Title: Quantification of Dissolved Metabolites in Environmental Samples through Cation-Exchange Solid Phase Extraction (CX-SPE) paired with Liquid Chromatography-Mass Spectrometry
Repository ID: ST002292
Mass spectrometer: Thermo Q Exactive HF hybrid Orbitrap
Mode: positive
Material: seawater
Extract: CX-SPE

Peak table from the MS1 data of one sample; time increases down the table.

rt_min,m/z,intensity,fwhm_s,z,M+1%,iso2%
14.38,486.915,4.2e4,11,-,-,-
14.38,682.029,3.8e4,13,-,-,-
14.38,542.915,2.3e4,15,-,-,-
14.38,324.914,2.3e4,17,-,-,-
14.38,612.872,2.0e4,15,-,-,-
14.38,382.888,1.8e4,17,-,-,-
14.38,514.905,1.6e4,10,-,-,-
14.39,262.939,6.6e4,17,-,-,-
14.39,304.924,5.1e4,19,-,-,-
14.39,492.923,4.2e4,13,-,-,-
14.39,444.004,2.6e4,11,-,-,-
14.39,524.905,1.7e4,18,-,-,-
14.41,578.002,2.0e4,18,-,-,-
14.41,554.923,1.7e4,13,-,-,-
14.41,414.904,1.6e4,19,-,-,-
14.42,590.890,2.8e4,14,-,-,-
14.44,366.914,1.1e5,18,-,-,-
14.44,352.929,2.3e4,18,-,-,-
14.44,414.930,1.9e4,19,-,-,-
14.47,112.062,5.2e4,17,-,-,-
14.47,120.056,2.7e4,24,-,-,-
14.47,97.051,2.0e4,17,-,-,-
14.47,120.081,1.6e4,34,-,-,-
14.49,388.896,6.0e4,20,-,-,-
14.49,96.056,5.5e4,24,-,-,-
14.49,108.045,1.8e4,46,-,-,-
14.49,142.004,1.7e4,23,-,-,-
14.49,164.107,1.7e4,203,-,-,-
14.49,108.081,1.6e4,235,-,-,-
14.51,358.942,5.9e4,9,-,-,-
14.51,380.924,4.8e4,10,-,-,-
14.51,106.066,1.8e4,25,-,-,-
14.51,144.081,1.7e4,28,-,-,-
14.60,368.037,2.7e4,15,-,-,-
14.60,262.960,2.3e4,13,-,-,-
14.60,151.050,1.7e4,43,-,-,-
14.62,134.967,9.5e4,17,-,-,-
14.62,196.941,9.1e4,14,-,-,-
14.62,262.913,4.8e4,12,-,-,-
14.62,346.055,4.6e4,14,-,-,-
14.62,268.926,3.0e4,10,-,-,-
14.62,302.906,2.8e4,14,-,-,-
14.62,313.144,2.6e4,241,-,-,-
14.62,172.923,2.3e4,15,-,-,-
14.62,289.049,2.0e4,9,-,-,-
14.62,290.908,1.9e4,12,-,-,-
14.62,136.076,1.7e4,217,-,-,-
14.62,340.882,1.5e4,11,-,-,-
14.64,447.347,1.5e4,115,-,-,-
14.67,388.875,2.1e4,9,-,-,-
14.68,298.880,6.0e4,14,-,-,-
14.68,222.879,1.9e4,17,-,-,-
14.68,360.868,1.6e4,13,-,-,-
14.70,276.898,9.5e4,13,-,-,-
14.70,376.008,3.8e4,14,-,-,-
14.70,310.878,3.6e4,15,-,-,-
14.70,338.872,2.6e4,13,-,-,-
14.70,418.829,2.5e4,10,-,-,-
14.70,254.916,2.2e4,11,-,-,-
14.70,157.074,1.7e4,46,-,-,-
14.70,466.004,1.7e4,12,-,-,-
14.70,487.986,1.6e4,11,-,-,-
14.72,166.916,3.9e4,16,-,-,-
14.73,180.895,8.5e4,14,-,-,-
14.73,105.045,5.1e4,12,-,-,-
14.73,396.847,3.7e4,10,-,-,-
14.73,220.887,3.5e4,13,-,-,-
14.73,286.866,1.8e4,14,-,-,-
14.73,356.022,1.5e4,13,-,-,-
14.75,306.852,1.1e5,12,-,-,-
14.75,270.885,6.2e4,15,-,-,-
14.75,346.844,3.1e4,10,-,-,-
14.77,420.878,1.5e4,15,-,-,-
14.78,426.802,3.7e4,11,-,-,-
14.78,495.958,2.6e4,13,-,-,-
14.78,322.826,2.1e4,12,-,-,-
14.78,120.066,1.9e4,72,-,-,-
14.78,546.751,1.7e4,8,-,-,-
14.78,217.107,1.6e4,218,-,-,-
14.78,412.817,1.6e4,7,-,-,-
14.78,615.907,1.6e4,7,-,-,-
14.80,404.820,1.1e5,10,-,-,-
14.80,207.109,5.0e4,12,-,-,-
14.80,524.769,4.7e4,9,-,-,-
14.80,300.844,3.8e4,12,-,-,-
14.80,420.793,2.3e4,11,-,-,-
14.80,229.199,1.7e4,45,-,-,-
14.80,342.901,1.6e4,12,-,-,-
14.81,473.976,1.0e5,28,-,-,-
14.81,304.899,5.6e4,11,-,-,-
14.81,424.848,3.8e4,8,-,-,-
14.81,580.764,2.7e4,22,-,-,-
14.81,713.875,2.1e4,8,-,-,-
14.81,644.719,1.9e4,4,-,-,-
14.83,272.144,1.1e5,30,1,16,-
14.83,184.949,1.1e5,11,-,-,-
14.83,340.866,7.0e4,27,-,-,-
14.83,264.884,7.0e4,25,-,-,-
14.83,335.102,4.7e4,9,-,-,-
14.83,296.046,3.8e4,21,-,-,-
14.83,742.686,2.4e4,9,-,-,-
14.83,504.783,1.8e4,21,-,-,-
14.83,544.797,1.6e4,8,-,-,-
14.85,278.862,1.2e5,22,-,-,-
14.85,158.913,5.5e4,26,-,-,-
14.85,497.831,5.5e4,17,-,-,-
14.85,398.812,5.2e4,21,-,-,-
14.85,622.736,4.8e4,19,-,-,-
14.85,460.815,4.5e4,23,-,-,-
14.85,223.977,3.9e4,20,-,-,-
14.85,617.781,3.8e4,17,-,-,-
14.85,518.761,3.2e4,19,-,-,-
14.85,737.729,2.6e4,15,-,-,-
14.85,732.775,2.5e4,15,-,-,-
14.85,335.910,1.6e4,12,-,-,-
14.85,103.956,1.6e4,235,-,-,-
14.86,194.085,8.6e4,23,-,-,-
14.88,384.221,1.6e4,65,-,-,-
14.89,60.067,1.1e5,793,-,-,-
14.89,604.911,1.9e4,10,-,-,-
14.91,487.921,5.5e4,13,-,-,-
14.91,597.959,4.1e4,9,-,-,-
14.91,832.903,1.6e4,6,-,-,-
14.91,260.001,1.5e4,12,-,-,-
14.93,265.004,1.2e5,18,-,-,-
14.93,217.077,1.1e5,12,-,-,-
14.93,248.022,8.4e4,10,-,-,-
14.93,240.906,8.1e4,17,-,-,-
14.93,372.926,7.5e4,12,-,-,-
14.93,602.915,5.3e4,11,-,-,-
14.93,367.971,5.2e4,12,-,-,-
14.93,482.965,4.2e4,10,-,-,-
14.93,722.865,4.0e4,12,-,-,-
14.93,235.951,4.0e4,14,-,-,-
14.93,216.078,3.6e4,11,-,-,-
14.93,717.909,3.5e4,12,-,-,-
14.93,292.015,3.2e4,19,-,-,-
14.93,179.010,3.0e4,14,-,-,-
14.93,727.820,2.9e4,13,-,-,-
14.93,478.010,2.5e4,7,-,-,-
14.93,363.016,2.2e4,8,-,-,-
14.93,230.995,2.2e4,9,-,-,-
14.93,259.929,1.8e4,16,-,-,-
14.93,198.149,1.8e4,243,-,-,-
14.93,397.398,1.7e4,31,-,-,-
14.93,334.118,1.7e4,15,-,-,-
14.93,167.107,1.6e4,31,-,-,-
14.94,290.073,7.3e4,12,-,-,-
14.94,612.825,5.0e4,15,-,-,-
14.94,218.975,1.9e4,16,-,-,-
14.94,593.004,1.9e4,7,-,-,-
14.94,352.260,1.5e4,15,-,-,-
14.96,712.953,2.7e4,9,-,-,-
14.98,607.870,5.9e4,14,-,-,-
14.98,492.876,5.8e4,15,-,-,-
14.98,144.934,4.4e4,25,-,-,-
14.98,251.991,3.7e4,21,-,-,-
14.98,384.832,3.7e4,23,-,-,-
14.98,451.994,2.8e4,20,-,-,-
14.98,455.860,1.9e4,18,-,-,-
14.98,492.324,1.8e4,53,-,-,-
14.98,217.085,1.7e4,7,-,-,-
14.99,183.965,1.3e5,27,-,-,-
14.99,105.045,5.1e4,11,-,-,-
14.99,180.102,1.7e4,39,-,-,-
14.99,184.170,1.6e4,131,-,-,-
15.01,349.118,8.0e4,10,-,-,-
15.01,377.882,6.8e4,17,-,-,-
15.03,252.138,3.7e4,20,-,-,-
15.04,502.787,1.1e5,20,-,-,-
15.04,593.925,5.1e4,15,-,-,-
15.04,390.144,1.9e4,5,-,-,-
15.04,644.718,1.8e4,7,-,-,-
15.04,304.176,1.8e4,282,-,-,-
15.06,420.793,2.0e4,8,-,-,-
15.06,482.797,1.5e4,7,-,-,-
15.07,524.769,4.8e4,8,-,-,-
15.07,313.997,1.8e4,32,-,-,-
15.07,475.972,1.8e4,15,-,-,-
15.09,404.819,1.0e5,10,-,-,-
15.09,276.975,4.4e4,9,-,-,-
15.09,426.801,4.0e4,13,-,-,-
15.09,396.926,3.7e4,10,-,-,-
15.09,546.751,2.0e4,6,-,-,-
15.09,516.874,1.9e4,8,-,-,-
15.09,406.815,1.6e4,7,-,-,-
15.11,346.844,4.6e4,18,-,-,-
15.11,300.844,3.4e4,20,-,-,-
15.11,322.826,2.7e4,25,-,-,-
15.11,495.958,2.4e4,17,-,-,-
15.11,412.816,2.2e4,19,-,-,-
15.11,286.866,1.9e4,17,-,-,-
15.11,448.783,1.8e4,16,-,-,-
15.14,104.107,5.7e4,60,-,-,-
15.21,270.885,1.1e5,53,-,-,-
15.21,244.906,2.0e4,42,-,-,-
15.21,88.022,1.9e4,541,-,-,-
15.22,166.916,4.1e4,56,-,-,-
15.24,156.949,1.9e4,38,-,-,-
15.26,245.079,2.7e4,54,-,-,-
